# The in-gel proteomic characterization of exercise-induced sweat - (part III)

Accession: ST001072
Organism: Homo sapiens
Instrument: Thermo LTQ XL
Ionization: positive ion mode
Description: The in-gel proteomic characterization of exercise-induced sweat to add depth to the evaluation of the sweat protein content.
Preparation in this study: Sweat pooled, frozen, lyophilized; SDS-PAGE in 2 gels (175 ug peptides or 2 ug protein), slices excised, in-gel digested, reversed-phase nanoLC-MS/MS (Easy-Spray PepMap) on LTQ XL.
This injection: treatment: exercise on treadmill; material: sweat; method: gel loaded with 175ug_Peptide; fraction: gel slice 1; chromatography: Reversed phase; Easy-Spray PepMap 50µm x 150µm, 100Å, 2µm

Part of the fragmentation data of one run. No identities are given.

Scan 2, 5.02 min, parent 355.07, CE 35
267.04 | 100
284.46 | 4
285.12 | 9
336.84 | 49
339.08 | 6
354.94 | 5

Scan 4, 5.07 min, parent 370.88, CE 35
282.15 | 5
334.94 | 4
343.06 | 5
351.86 | 8
352.79 | 100
353.87 | 5
355.03 | 4
370.69 | 13

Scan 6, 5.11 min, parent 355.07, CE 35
267.00 | 100
284.80 | 11
336.86 | 45
354.87 | 6

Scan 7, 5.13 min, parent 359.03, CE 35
269.19 | 5
270.10 | 7
327.23 | 4
340.89 | 100
341.83 | 8
358.83 | 12

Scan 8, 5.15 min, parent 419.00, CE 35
324.77 | 7
382.99 | 5
400.90 | 100
403.00 | 20
418.70 | 12

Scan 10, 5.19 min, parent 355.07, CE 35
266.97 | 100
284.85 | 10
336.84 | 41
337.86 | 4
354.78 | 7

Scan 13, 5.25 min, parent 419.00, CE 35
325.03 | 6
329.01 | 5
382.86 | 5
400.29 | 10
400.97 | 100
401.86 | 5
403.05 | 14
418.90 | 9

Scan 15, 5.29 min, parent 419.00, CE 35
400.83 | 100
402.91 | 17
418.77 | 11

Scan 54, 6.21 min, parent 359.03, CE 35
269.04 | 4
270.07 | 4
278.87 | 5
314.97 | 5
327.05 | 4
340.26 | 8
340.95 | 100
341.80 | 7
358.78 | 9

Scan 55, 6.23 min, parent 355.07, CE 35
267.06 | 100
284.90 | 12
336.89 | 30
338.99 | 4
354.89 | 5

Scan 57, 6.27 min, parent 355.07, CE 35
267.07 | 100
284.93 | 16
336.19 | 4
336.85 | 38
339.00 | 7
354.95 | 6

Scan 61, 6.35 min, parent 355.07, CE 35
267.11 | 100
284.93 | 13
336.89 | 33
354.84 | 5

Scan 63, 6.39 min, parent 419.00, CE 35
382.95 | 8
399.24 | 4
400.89 | 100
402.00 | 5
403.00 | 10
418.82 | 7

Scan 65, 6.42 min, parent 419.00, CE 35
375.04 | 7
382.90 | 5
400.86 | 100
401.80 | 5
403.13 | 12
418.78 | 9

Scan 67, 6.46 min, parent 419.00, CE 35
330.06 | 6
374.99 | 4
400.35 | 8
400.95 | 100
401.79 | 4
403.06 | 20
418.86 | 12

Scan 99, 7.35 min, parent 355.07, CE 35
267.06 | 100
284.87 | 11
336.95 | 11
339.02 | 4

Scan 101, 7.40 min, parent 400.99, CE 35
382.16 | 10
382.87 | 23
384.88 | 100
385.94 | 17

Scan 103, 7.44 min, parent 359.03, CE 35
267.96 | 5
269.11 | 6
269.85 | 4
270.96 | 7
278.81 | 6
300.94 | 4
315.02 | 10
323.08 | 10
327.02 | 10
340.25 | 12
341.03 | 100
342.00 | 10

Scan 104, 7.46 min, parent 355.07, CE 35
266.97 | 100
284.79 | 11
336.96 | 22
337.90 | 4

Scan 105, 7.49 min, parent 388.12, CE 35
226.03 | 4
253.15 | 4
293.86 | 13
294.86 | 8
315.57 | 6
360.02 | 5
369.79 | 100
370.85 | 42

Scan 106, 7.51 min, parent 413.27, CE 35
267.10 | 5
276.81 | 7
298.90 | 14
301.08 | 10
313.02 | 8
315.01 | 4
318.95 | 34
319.88 | 10
324.82 | 5
368.58 | 20
369.84 | 5
384.84 | 5
394.76 | 100
395.85 | 28
412.97 | 19

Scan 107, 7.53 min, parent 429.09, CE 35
314.90 | 15
334.95 | 29
335.91 | 5
341.05 | 100
358.31 | 8
359.02 | 5
370.92 | 6
385.08 | 9
387.94 | 5
410.75 | 73
411.71 | 14
428.70 | 9

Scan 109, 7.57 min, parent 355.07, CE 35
267.02 | 100
284.91 | 12
336.82 | 12
339.08 | 5

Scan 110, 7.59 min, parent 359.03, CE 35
265.01 | 6
269.01 | 6
269.93 | 6
327.12 | 6
340.28 | 14
340.92 | 100
341.98 | 6
358.90 | 10

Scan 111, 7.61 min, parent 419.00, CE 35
304.92 | 33
324.79 | 15
328.75 | 5
339.02 | 5
354.55 | 4
400.88 | 100
401.88 | 6
403.01 | 17

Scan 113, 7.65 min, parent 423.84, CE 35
287.09 | 7
302.65 | 12
308.98 | 13
309.99 | 10
311.15 | 6
319.24 | 6
325.19 | 5
325.87 | 7
327.05 | 7
329.03 | 23
329.97 | 93
343.05 | 10
344.00 | 21
351.03 | 11
351.82 | 7
361.00 | 6
378.16 | 6
379.52 | 9
380.16 | 12
388.26 | 6
392.79 | 6
395.17 | 11
403.22 | 11
404.00 | 8
404.95 | 64
405.88 | 100
407.01 | 15
423.84 | 8

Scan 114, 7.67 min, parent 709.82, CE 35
498.58 | 9
530.03 | 13
533.74 | 13
572.48 | 8
573.72 | 13
577.91 | 8
595.15 | 39
595.85 | 55
599.00 | 11
609.70 | 8
611.78 | 23
612.98 | 9
614.24 | 6
615.88 | 36
617.38 | 9
618.90 | 9
628.09 | 18
629.65 | 22
634.77 | 8
645.14 | 17
649.12 | 10
660.21 | 10
666.16 | 7
668.60 | 9
675.68 | 10
691.09 | 21
691.82 | 100
692.83 | 15

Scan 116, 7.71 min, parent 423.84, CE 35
271.84 | 9
308.54 | 10
309.38 | 11
310.04 | 8
311.55 | 4
323.25 | 6
324.98 | 15
325.97 | 4
326.73 | 6
329.37 | 22
329.99 | 54
342.15 | 5
343.90 | 30
344.92 | 9
352.11 | 7
377.66 | 5
379.02 | 8
379.96 | 11
382.92 | 9
387.07 | 4
388.93 | 7
393.64 | 7
394.47 | 5
403.37 | 5
404.98 | 100
405.83 | 97
406.92 | 31
423.79 | 8

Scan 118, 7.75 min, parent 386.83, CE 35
287.02 | 4
288.67 | 100
292.02 | 20
292.93 | 6
305.51 | 11
306.56 | 33
341.13 | 4
342.02 | 13
342.96 | 14
344.60 | 6
345.81 | 13
359.19 | 9
366.56 | 5
367.38 | 6
368.02 | 70
368.90 | 94
369.78 | 53
386.87 | 19

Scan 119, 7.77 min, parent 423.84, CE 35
174.03 | 6
278.90 | 8
302.94 | 12
308.79 | 7
309.93 | 6
324.38 | 9
325.04 | 22
325.99 | 22
329.15 | 16
329.95 | 59
342.86 | 24
343.99 | 30
344.97 | 8
346.01 | 7
351.12 | 6
366.01 | 8
370.42 | 7
377.93 | 6
379.93 | 22
383.10 | 6
387.67 | 9
392.16 | 7
393.72 | 5
395.11 | 6
403.08 | 5
404.99 | 85
405.85 | 100
406.80 | 38
